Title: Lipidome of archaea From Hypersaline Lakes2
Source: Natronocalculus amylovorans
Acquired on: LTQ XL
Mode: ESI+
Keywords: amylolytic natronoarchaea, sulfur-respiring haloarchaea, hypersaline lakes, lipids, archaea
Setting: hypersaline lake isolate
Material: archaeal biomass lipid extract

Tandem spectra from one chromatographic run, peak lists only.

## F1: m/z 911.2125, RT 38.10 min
362.940 501
637.016 999
638.055 226

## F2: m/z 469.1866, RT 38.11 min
248.966 82
283.184 42
338.222 52
383.973 999
385.138 175
430.965 40
450.964 120
467.226 45

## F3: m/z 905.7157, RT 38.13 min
248.882 235
340.929 283
614.744 258
635.068 117
871.031 416
885.149 999
886.291 410
887.313 116
888.257 176
888.929 135

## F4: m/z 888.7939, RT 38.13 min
248.926 175
304.908 409
323.009 199
340.897 999
504.395 128
549.411 486
614.590 183
856.830 171
870.963 286
887.202 239

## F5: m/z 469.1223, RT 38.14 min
249.070 49
338.323 78
384.015 999
384.958 189
430.967 71
448.962 54
450.265 51
451.101 121

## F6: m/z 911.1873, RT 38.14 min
362.920 520
637.038 999
638.094 219

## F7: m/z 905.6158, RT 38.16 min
248.933 190
340.903 168
634.966 90
871.221 386
872.308 91
885.206 999
886.133 364
886.956 159
888.697 79
903.209 102

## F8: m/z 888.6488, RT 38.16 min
248.848 112
291.059 128
304.926 132
322.934 185
340.968 999
549.396 208
614.587 160
869.333 132
871.103 144
886.112 118

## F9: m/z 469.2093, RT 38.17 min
249.037 69
338.195 61
383.988 999
385.032 197
421.722 48
430.962 58
432.843 45
450.913 138
467.121 45

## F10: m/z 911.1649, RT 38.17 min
362.896 495
635.034 52
637.019 999
638.050 203

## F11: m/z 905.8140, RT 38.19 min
248.931 143
340.954 411
362.875 174
614.485 323
635.109 234
871.216 350
885.290 999
886.214 314
887.195 173
888.427 144

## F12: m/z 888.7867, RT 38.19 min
249.005 160
304.910 281
308.991 94
322.893 116
340.887 999
549.334 327
614.360 92
615.447 82
870.184 128
871.204 101

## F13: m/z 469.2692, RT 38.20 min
249.048 79
338.241 80
383.993 999
385.125 196
430.904 75
432.862 62
451.028 115
452.017 47
467.141 52

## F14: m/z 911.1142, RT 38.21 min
362.852 509
635.007 63
636.995 999
637.941 206

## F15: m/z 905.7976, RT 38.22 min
248.919 147
340.839 520
614.554 233
634.912 388
871.117 358
872.217 220
885.201 999
886.366 539
887.401 185
888.495 153

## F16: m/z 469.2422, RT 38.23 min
249.025 101
338.129 70
384.043 999
385.133 192
430.902 75
432.106 67
433.007 46
448.935 51
450.999 137
466.981 42

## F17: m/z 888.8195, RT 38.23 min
248.925 155
290.855 65
304.768 216
322.809 112
340.896 999
549.403 144
614.421 114
869.143 120
871.169 176
886.509 105

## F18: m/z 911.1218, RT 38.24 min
362.876 544
635.039 77
636.990 999
637.982 226

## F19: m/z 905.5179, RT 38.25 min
248.886 181
340.804 203
362.953 163
635.030 444
871.271 395
872.203 139
885.202 999
886.238 364
887.044 407
888.424 111

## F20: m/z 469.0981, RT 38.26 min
249.092 80
338.219 82
384.012 999
385.146 125
430.792 79
432.999 48
448.817 47
450.957 172

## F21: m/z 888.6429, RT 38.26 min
248.988 160
305.015 293
323.086 251
340.905 999
405.977 118
549.446 215
614.741 293
868.731 118
869.471 182
871.288 260

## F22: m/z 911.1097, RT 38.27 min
362.898 556
635.048 94
636.961 999
637.990 236

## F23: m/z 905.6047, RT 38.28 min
248.919 135
340.967 296
362.790 193
612.873 112
635.000 525
871.258 383
872.324 145
885.178 999
886.184 483
886.934 230

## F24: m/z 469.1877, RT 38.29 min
249.015 69
338.175 87
383.963 999
385.052 163
430.938 99
433.019 52
448.967 42
449.930 45
450.958 111
467.131 45

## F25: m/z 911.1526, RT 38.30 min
362.878 574
635.031 100
636.177 40
637.078 999
638.037 251

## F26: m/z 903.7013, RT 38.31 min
248.859 300
869.245 411
870.248 247
871.198 76
883.200 999
884.250 575
885.197 163

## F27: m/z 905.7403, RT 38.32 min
248.924 117
340.923 564
363.022 407
614.618 118
635.036 942
871.172 326
885.130 999
886.302 532
887.357 193
888.458 181

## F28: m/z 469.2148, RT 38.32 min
249.038 76
338.161 69
384.087 999
385.145 172
430.851 86
432.956 48
449.758 48
450.953 145

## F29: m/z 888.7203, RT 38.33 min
248.899 123
304.987 218
322.852 179
340.818 999
549.216 160
612.112 79
614.606 177
869.102 142
870.883 184
886.261 135

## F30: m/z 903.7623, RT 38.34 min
248.885 307
869.167 438
870.162 258
871.240 73
883.163 999
884.227 581
885.260 198

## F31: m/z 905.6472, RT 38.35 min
248.914 140
340.840 440
362.944 480
612.421 203
614.835 114
635.006 969
871.248 233
885.237 999
886.480 603
887.422 151

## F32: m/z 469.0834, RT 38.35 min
249.013 94
338.198 79
384.046 999
385.105 136
430.850 139
431.864 50
432.985 62
448.833 68
450.974 123
467.129 65

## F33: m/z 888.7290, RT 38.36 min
249.021 93
304.968 164
308.762 138
322.992 175
340.961 999
549.346 101
612.321 90
868.806 97
870.113 151
871.364 133

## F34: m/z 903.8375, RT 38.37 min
230.893 45
248.992 310
869.186 443
870.200 336
871.315 77
883.146 999
884.155 676
885.266 280

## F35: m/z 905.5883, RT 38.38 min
340.928 219
362.890 439
612.488 129
613.608 108
615.036 102
635.067 999
871.248 270
885.135 704
886.156 393
887.099 342

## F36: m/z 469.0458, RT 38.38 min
249.110 72
338.194 89
383.958 999
385.120 162
430.826 132
432.805 59
448.898 76
449.981 51
450.988 159
452.090 45

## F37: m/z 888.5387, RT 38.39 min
304.899 102
322.957 231
340.903 999
504.072 136
549.216 215
612.938 160
614.677 127
869.296 169
870.984 104
886.475 162

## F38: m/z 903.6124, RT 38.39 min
248.876 280
869.255 444
870.208 228
871.201 84
883.215 999
884.237 547
885.194 189

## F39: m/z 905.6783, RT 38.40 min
340.928 280
362.945 452
612.727 101
614.738 85
634.934 999
871.260 312
885.185 675
886.370 446
887.405 201
888.684 97

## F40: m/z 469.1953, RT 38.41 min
249.066 88
338.178 70
384.047 999
384.977 177
430.903 100
432.944 51
448.908 52
451.058 180
467.092 47

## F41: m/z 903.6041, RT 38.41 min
248.862 314
869.258 447
870.297 241
871.217 57
883.197 999
884.288 611
885.266 200

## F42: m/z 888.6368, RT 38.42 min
248.921 99
304.987 172
322.830 193
340.872 999
341.883 134
612.651 204
613.930 109
851.120 78
869.465 98
870.772 227

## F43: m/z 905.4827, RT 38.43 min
248.893 116
340.952 375
362.970 534
612.790 161
614.026 102
635.088 999
871.305 300
885.111 919
886.465 648
887.616 129

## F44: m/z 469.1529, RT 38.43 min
249.007 54
338.158 47
384.015 999
385.078 113
430.915 141
431.804 55
432.891 69
449.082 66
450.964 140
451.985 50

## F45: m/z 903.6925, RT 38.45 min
248.938 315
340.933 41
869.214 514
870.206 241
871.148 70
883.196 999
884.211 683
885.165 222

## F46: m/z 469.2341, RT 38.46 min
248.942 65
338.249 74
384.022 999
385.202 177
430.835 101
432.945 71
450.364 71
451.051 142
467.066 63

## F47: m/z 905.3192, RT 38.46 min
248.956 192
340.946 470
362.985 155
612.462 232
614.454 223
635.023 378
871.266 400
872.289 108
885.245 999
886.657 915

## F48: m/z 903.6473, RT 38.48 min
248.838 299
340.862 55
869.250 392
870.253 222
871.192 52
883.243 999
884.253 629
885.212 162

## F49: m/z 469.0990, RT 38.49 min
249.075 79
338.274 96
384.045 999
384.954 230
430.855 186
431.884 58
432.956 66
448.792 53
451.004 121
466.919 51

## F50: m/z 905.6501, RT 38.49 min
340.888 167
362.928 481
612.596 120
614.777 60
635.050 999
871.265 154
884.606 54
885.318 316
886.537 326
887.643 86

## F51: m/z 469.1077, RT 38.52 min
248.984 95
338.206 74
383.923 999
385.100 140
430.866 113
431.904 65
432.790 74
448.999 56
450.978 132
467.120 48

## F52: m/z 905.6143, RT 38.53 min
248.934 66
340.905 156
362.872 433
612.527 44
635.043 999
871.207 143
885.223 319
886.418 242
887.423 75

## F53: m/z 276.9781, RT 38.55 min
148.966 52
198.956 131
217.027 999
219.120 59
258.962 164

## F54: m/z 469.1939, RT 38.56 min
249.013 89
338.244 88
383.973 999
385.038 159
421.694 50
430.921 90
432.839 84
448.916 52
451.021 130
451.981 56

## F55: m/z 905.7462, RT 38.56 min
248.925 51
340.898 137
362.940 452
612.500 45
615.100 63
635.087 999
871.256 99
885.170 256
886.356 188
887.195 152

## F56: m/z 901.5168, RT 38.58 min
248.851 294
869.143 448
870.294 270
881.280 50
883.128 999
884.213 441

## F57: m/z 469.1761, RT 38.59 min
249.060 47
338.174 73
383.967 999
385.145 179
430.887 98
431.835 50
432.956 108
448.951 54
450.970 185
466.930 47

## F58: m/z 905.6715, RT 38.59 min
248.887 56
340.867 119
362.963 401
634.977 999
871.239 92
885.232 250
886.349 203
887.466 99

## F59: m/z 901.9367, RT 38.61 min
248.855 270
869.214 441
870.256 205
883.137 999
884.276 526
885.346 64

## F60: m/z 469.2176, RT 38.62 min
248.929 87
338.222 95
383.947 999
385.037 195
430.951 100
431.825 52
432.884 74
448.841 51
450.982 140
467.018 76

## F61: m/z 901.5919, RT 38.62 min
248.927 250
869.103 356
870.198 153
883.159 999
884.140 376

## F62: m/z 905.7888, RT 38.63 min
340.930 127
362.931 400
614.776 42
635.052 999
871.234 123
872.362 40
885.265 335
886.526 168
887.635 67

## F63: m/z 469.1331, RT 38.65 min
248.994 63
338.269 96
383.965 999
385.099 125
421.990 62
430.980 127
431.916 72
432.810 65
451.236 62
467.056 60

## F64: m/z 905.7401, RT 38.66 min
340.902 88
362.911 388
635.097 999
871.194 87
885.086 211
886.350 179
887.518 81

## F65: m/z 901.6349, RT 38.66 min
248.941 240
869.219 430
870.247 200
881.247 50
883.172 999
884.268 481

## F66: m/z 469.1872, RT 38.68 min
248.997 93
338.165 79
384.045 999
385.118 171
430.827 157
431.901 75
432.932 94
448.845 66
450.959 166
467.085 90

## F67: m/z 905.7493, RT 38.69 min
340.976 124
362.785 382
634.946 999
871.304 108
885.241 237
886.204 112
886.907 118
888.065 62

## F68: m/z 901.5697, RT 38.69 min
248.899 270
869.170 396
870.310 212
881.297 49
883.131 999
884.233 451

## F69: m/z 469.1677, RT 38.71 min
248.987 55
338.150 62
383.995 999
385.198 165
421.794 76
430.977 121
431.900 54
432.893 99
448.995 55
450.976 161

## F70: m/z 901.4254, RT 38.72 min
248.884 256
869.209 408
870.289 175
881.292 44
883.183 999
884.249 438

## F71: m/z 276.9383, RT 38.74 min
97.066 60
163.003 141
216.998 999
259.180 46

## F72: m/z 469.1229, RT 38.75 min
248.962 84
338.140 89
383.960 999
385.086 178
430.888 160
432.050 90
432.959 42
448.801 55
450.881 166
467.074 40

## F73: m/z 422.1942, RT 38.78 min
234.991 80
239.034 229
360.899 320
361.994 122
362.944 118
385.007 107
403.022 259
404.144 201
405.220 323
420.013 999

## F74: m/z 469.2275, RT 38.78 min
248.991 66
338.194 119
383.983 999
385.062 237
430.966 114
431.971 63
432.855 85
448.776 61
450.970 213
467.028 62

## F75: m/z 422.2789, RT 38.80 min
86.069 521
239.077 226
360.946 194
361.914 100
362.924 100
377.103 76
403.041 176
404.130 118
405.057 292
420.043 999

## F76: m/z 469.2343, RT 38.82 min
249.027 45
338.180 71
383.980 999
385.057 168
430.975 99
431.929 82
432.882 63
450.313 79
451.062 132
467.096 51

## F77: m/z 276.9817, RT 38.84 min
109.128 50
151.040 110
199.028 184
216.962 999
259.088 213

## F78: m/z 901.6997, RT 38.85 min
248.891 262
869.181 448
870.251 167
883.168 999
884.218 462

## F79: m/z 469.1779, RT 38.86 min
249.072 76
338.300 66
384.009 999
385.078 160
430.852 145
431.998 55
432.965 78
448.996 52
450.979 163
467.192 61

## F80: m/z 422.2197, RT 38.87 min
86.048 601
239.124 297
360.978 281
362.981 173
376.109 121
376.986 89
402.896 171
404.022 120
405.089 294
420.054 999

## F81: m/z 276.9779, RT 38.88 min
95.023 44
199.084 238
216.993 999
218.957 80
258.822 247
275.088 127

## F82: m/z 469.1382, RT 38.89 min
248.989 79
338.280 69
384.064 999
385.075 139
430.891 198
431.865 72
432.845 83
448.878 63
451.001 171
467.001 60

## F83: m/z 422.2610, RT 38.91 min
86.088 373
239.106 184
360.844 163
363.067 96
374.887 89
376.045 101
403.000 156
404.002 107
404.889 162
420.089 999

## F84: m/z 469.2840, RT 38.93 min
248.979 61
338.209 81
384.053 999
385.043 198
430.934 84
431.942 58
432.827 76
450.023 49
451.065 173
467.095 65

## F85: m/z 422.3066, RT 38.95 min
86.057 471
239.047 238
360.921 158
361.913 111
363.026 95
376.176 67
402.897 170
403.881 86
404.990 215
420.060 999

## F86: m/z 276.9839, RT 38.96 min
198.840 51
215.090 51
217.004 999
258.934 144

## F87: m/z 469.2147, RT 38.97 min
248.948 78
384.031 999
385.096 213
430.879 142
431.846 105
432.868 109
448.775 77
451.006 181
452.037 55
467.013 50

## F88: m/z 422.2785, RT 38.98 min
86.075 449
238.931 208
361.018 267
362.073 89
363.004 87
402.257 100
403.075 182
404.170 149
404.989 229
420.061 999

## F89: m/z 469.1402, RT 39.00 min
338.189 74
383.959 999
385.096 184
430.808 198
431.976 89
432.819 71
448.879 86
451.018 195
452.037 65
467.127 68

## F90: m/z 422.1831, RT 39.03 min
86.098 368
239.111 261
360.921 194
361.934 100
363.142 124
376.031 91
403.041 244
404.150 104
405.059 298
420.030 999

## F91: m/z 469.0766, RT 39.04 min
248.941 78
338.224 92
384.028 999
385.045 142
430.845 254
431.871 103
432.885 91
448.803 66
450.964 117
467.119 79

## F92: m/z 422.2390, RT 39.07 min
86.070 354
239.129 196
360.928 215
362.933 91
375.961 104
402.988 130
403.876 130
404.979 262
406.007 75
420.104 999

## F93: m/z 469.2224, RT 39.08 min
249.026 88
338.290 91
384.032 999
385.085 189
430.868 128
432.888 77
448.900 74
450.150 79
451.066 139
467.108 80

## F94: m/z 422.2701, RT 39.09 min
86.083 521
239.115 236
360.893 235
362.008 89
362.997 115
374.676 84
403.044 127
403.842 70
404.984 278
420.010 999

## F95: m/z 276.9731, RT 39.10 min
215.065 101
217.060 999
259.013 339

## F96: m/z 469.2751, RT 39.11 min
249.056 292
250.315 65
250.973 108
338.271 75
384.059 999
385.077 169
430.904 81
448.862 69
451.111 108
466.995 91

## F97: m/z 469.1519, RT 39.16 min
249.061 244
250.970 117
338.142 71
383.893 999
384.944 222
430.943 46
432.961 67
451.004 120

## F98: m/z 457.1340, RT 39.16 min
234.909 543
235.988 68
384.008 999
385.105 110
437.061 67
438.817 97
439.926 59
454.996 297

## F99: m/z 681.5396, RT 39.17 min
663.218 999
664.146 424
665.216 63
672.674 193
673.307 184

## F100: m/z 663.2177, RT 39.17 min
551.048 157
552.187 94
607.092 999
608.148 385
